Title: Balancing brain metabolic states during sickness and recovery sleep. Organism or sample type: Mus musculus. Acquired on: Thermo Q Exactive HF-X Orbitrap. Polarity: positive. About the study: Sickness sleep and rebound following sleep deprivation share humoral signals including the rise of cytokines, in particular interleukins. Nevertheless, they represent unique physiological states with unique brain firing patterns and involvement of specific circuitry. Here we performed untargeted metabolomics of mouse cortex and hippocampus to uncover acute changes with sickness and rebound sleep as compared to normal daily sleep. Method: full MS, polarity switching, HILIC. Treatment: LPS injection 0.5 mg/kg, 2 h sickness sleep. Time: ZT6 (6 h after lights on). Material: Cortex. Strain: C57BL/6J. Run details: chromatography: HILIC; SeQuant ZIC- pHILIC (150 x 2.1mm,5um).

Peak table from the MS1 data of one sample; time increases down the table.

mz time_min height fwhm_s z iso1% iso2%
194.0842 3.14 5.2e6 11 - - -
85.0758 3.14 2.8e6 3 - - -
202.1072 3.14 2.2e6 19 1 11 -
103.0863 3.14 7.9e5 4 - - -
324.0907 3.14 2.7e5 19 - - -
135.1013 3.16 3.6e6 9 1 8 -
184.0965 3.16 1.0e6 20 - - -
423.1815 3.16 6.9e5 26 1 16 -
126.0217 3.16 3.0e5 13 - - -
242.0992 3.18 7.2e5 16 - - -
246.1138 3.18 3.8e5 16 - - -
220.0910 3.20 3.1e5 17 - - -
203.1022 3.20 2.9e5 20 - - -
171.1488 3.21 1.0e6 65 - - -
180.1590 3.21 4.1e5 260 - - -
220.1116 3.21 3.9e5 16 - - -
356.2864 3.21 3.0e5 71 - - -
168.0322 3.23 3.0e5 15 - - -
220.1223 3.23 2.8e5 18 - - -
327.2519 3.25 1.1e6 112 1 26 -
313.1747 3.25 3.8e5 114 - - -
103.0864 3.27 5.6e5 7 - - -
146.9800 3.29 5.0e5 112 - - -
338.1515 3.29 2.9e5 10 - - -
98.0711 3.31 2.3e6 6 - - -
85.0758 3.31 1.9e6 7 - - -
112.0867 3.31 1.5e6 6 - - -
110.0711 3.31 1.3e6 6 - - -
122.0710 3.31 7.7e5 6 - - -
97.0759 3.31 7.6e5 6 - - -
190.0494 3.31 6.8e5 328 - - -
219.0859 3.31 6.7e5 11 1 14 -
151.0976 3.31 6.3e5 9 - - -
111.0915 3.31 5.3e5 6 - - -
137.0820 3.31 4.2e5 7 - - -
135.1013 3.33 3.6e6 38 - - -
246.1694 3.33 2.3e6 13 1 11 -
355.1588 3.33 1.3e6 11 1 13 -
252.1084 3.33 3.4e5 13 - - -
337.1483 3.34 1.7e6 10 - - -
